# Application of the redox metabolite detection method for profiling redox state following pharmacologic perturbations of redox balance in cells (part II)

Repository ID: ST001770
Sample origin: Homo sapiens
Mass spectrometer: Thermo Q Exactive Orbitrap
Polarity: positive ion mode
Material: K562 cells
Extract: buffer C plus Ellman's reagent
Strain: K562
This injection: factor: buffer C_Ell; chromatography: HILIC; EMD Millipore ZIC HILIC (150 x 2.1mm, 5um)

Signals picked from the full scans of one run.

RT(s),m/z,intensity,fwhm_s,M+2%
506,123.092,7.0e4,13,-
508,191.102,9.6e5,13,-
508,362.968,9.0e5,19,-
508,156.029,8.7e5,11,-
508,337.160,7.7e5,11,-
508,286.139,7.4e5,19,-
508,219.097,6.3e5,15,-
508,194.084,6.0e5,17,-
508,148.060,5.8e5,13,-
508,275.134,5.8e5,17,-
508,299.134,5.4e5,13,-
508,513.125,4.4e5,13,-
508,257.066,4.1e5,9,-
508,231.097,4.1e5,15,-
508,414.005,3.9e5,9,-
508,159.051,3.4e5,9,-
508,223.081,3.3e5,9,-
508,212.086,3.0e5,9,-
508,181.037,2.6e5,9,-
508,181.033,2.1e5,11,-
508,191.066,2.0e5,13,-
508,111.044,2.0e5,9,-
508,215.016,2.0e5,9,-
508,264.076,1.9e5,11,-
508,353.055,1.7e5,13,-
508,160.060,1.6e5,11,-
508,244.190,1.4e5,69,-
508,162.039,1.4e5,9,-
508,142.086,1.2e5,11,-
508,421.334,1.1e5,67,-
508,152.056,1.1e5,11,-
510,230.095,1.0e6,15,-
510,444.056,9.8e5,11,-
510,285.046,9.2e5,9,-
510,209.076,9.0e5,15,-
510,179.040,8.5e5,11,-
510,342.044,7.8e5,11,-
510,178.071,7.5e5,13,-
510,283.049,6.5e5,11,-
510,144.029,6.4e5,11,-
510,287.043,6.4e5,9,-
510,448.050,6.1e5,13,-
510,719.056,6.0e5,11,-
510,109.028,5.7e5,9,-
510,391.053,4.5e5,11,-
510,111.008,4.4e5,9,-
510,393.050,4.2e5,9,-
510,332.146,3.4e5,11,-
510,233.026,3.1e5,11,-
510,442.058,3.1e5,11,-
510,173.055,2.9e5,11,-
510,707.074,2.8e5,11,-
510,395.046,2.8e5,9,-
510,204.086,2.8e5,11,-
510,317.181,2.5e5,13,-
510,450.047,2.5e5,9,-
510,164.092,2.5e5,17,-
510,147.076,2.1e5,26,-
510,128.034,2.1e5,11,-
510,128.070,1.8e5,13,-
510,360.139,1.7e5,9,-
510,89.034,1.5e5,11,-
510,787.601,1.4e5,15,-
510,115.957,1.2e5,9,-
512,292.102,1.0e6,13,-
512,446.053,1.0e6,13,-
512,219.026,9.8e5,11,-
512,499.056,9.3e5,11,-
512,177.043,7.3e5,11,-
512,501.053,6.9e5,9,-
512,142.047,6.6e5,9,-
512,497.059,6.2e5,11,-
512,386.145,4.3e5,15,-
512,503.050,2.9e5,11,-
512,389.055,2.4e5,9,-
512,230.113,2.0e5,15,-
515,84.044,7.2e5,13,-
515,122.070,6.6e5,9,-
515,89.107,6.4e5,9,-
515,158.165,5.4e5,121,-
515,390.104,4.6e5,6,-
515,950.819,3.5e5,11,-
515,248.016,2.6e5,13,-
515,177.095,2.5e5,21,-
515,420.318,2.0e5,63,-
517,157.074,9.3e5,11,-
517,112.112,8.9e5,24,-
517,86.096,5.1e5,13,-
517,258.063,4.3e5,9,-
519,170.096,5.1e5,125,-
519,138.066,4.9e5,13,-
519,284.105,4.7e5,9,-
521,258.083,8.2e5,13,-
523,132.091,8.4e5,13,-
525,87.055,8.1e5,15,-
525,367.065,3.8e5,17,-
527,612.169,1.0e6,15,-
527,91.058,9.8e5,17,-
527,72.055,5.9e5,15,-
527,87.079,5.8e5,15,-
527,264.142,5.2e5,9,-
527,199.100,3.7e5,19,-
530,132.093,8.3e5,11,-
530,132.058,6.7e5,17,-
530,133.062,5.4e5,11,-
530,132.050,3.9e5,11,-
530,132.284,3.2e5,9,-
532,83.060,5.4e5,17,-
532,149.023,5.3e5,26,-
532,178.058,5.0e5,13,-
532,94.062,4.6e5,11,-
532,131.870,4.4e5,17,-
532,98.984,2.1e5,11,-
534,950.930,7.1e5,13,-
534,239.138,5.9e5,45,-
534,856.037,4.6e5,13,-
536,213.098,8.3e5,28,-
536,950.708,8.2e5,13,-
536,234.077,7.4e5,11,-
536,298.115,7.2e5,9,-
536,951.042,5.9e5,9,-
536,118.079,5.8e5,15,-
536,391.101,5.5e5,6,-
536,319.039,4.5e5,9,-
536,377.202,4.4e5,9,-
536,277.199,4.1e5,19,-
536,427.160,4.0e5,11,-
536,143.995,3.7e5,13,-
536,214.032,3.3e5,9,-
536,544.173,2.2e5,11,-
538,156.070,7.8e5,11,-
538,502.136,7.6e5,11,-
538,162.076,6.6e5,17,-
538,204.044,6.4e5,15,-
538,248.035,5.0e5,9,-
538,237.107,4.9e5,9,-
538,371.041,3.9e5,13,-
538,190.107,3.4e5,15,-
538,171.055,3.1e5,11,-
538,399.144,2.9e5,11,-
538,386.146,2.7e5,9,-
538,855.836,2.1e5,9,-
538,148.060,2.0e5,9,-
540,235.633,7.6e5,13,-
540,163.060,4.3e5,19,-
540,127.039,4.0e5,15,-
540,88.076,2.8e5,11,-
540,97.028,2.1e5,15,-
540,111.055,1.6e5,9,-
542,174.039,1.0e6,41,-
542,686.097,9.8e5,13,-
542,214.091,5.2e5,26,-
542,356.279,3.4e5,41,-
542,428.036,3.1e5,13,-
542,665.164,2.9e5,13,-
542,524.057,2.7e5,11,-
542,187.126,2.6e5,9,-
542,219.174,2.2e5,9,-
545,73.790,9.8e5,13,-
545,151.048,7.8e5,13,-
545,73.789,6.2e5,15,-
545,152.032,4.6e5,13,-
545,625.737,3.8e5,36,-
545,199.180,3.5e5,47,-
545,760.583,3.4e5,17,-
545,195.122,2.9e5,19,-
545,855.737,2.5e5,11,-
547,147.086,8.9e5,6,-
547,130.058,6.9e5,15,-
547,338.341,4.9e5,43,-
547,112.039,3.8e5,19,-
547,358.164,3.6e5,11,-
547,92.016,3.4e5,13,-
547,194.084,2.8e5,28,-
547,420.318,1.9e5,19,-
549,293.145,1.0e6,11,-
549,190.118,7.5e5,13,-
549,112.023,2.2e5,11,-
551,147.028,8.0e5,17,-
551,130.010,6.6e5,21,-
551,130.033,4.1e5,13,-
551,833.142,4.0e5,15,-
551,583.114,3.1e5,19,-
551,130.038,2.9e5,11,-
551,130.062,2.4e5,15,-
553,147.064,6.7e5,9,-
553,147.057,4.8e5,11,-
553,708.128,4.1e5,15,-
553,146.834,3.1e5,11,-
553,130.253,2.3e5,11,-
555,108.011,7.6e5,13,-
555,376.051,7.5e5,13,-
555,127.021,7.0e5,13,-
555,626.079,5.6e5,13,-
555,253.032,5.1e5,11,-
555,130.060,4.1e5,11,-
555,102.074,3.9e5,17,-
555,344.065,3.3e5,11,-
555,331.001,3.1e5,43,-
555,127.019,3.0e5,15,-
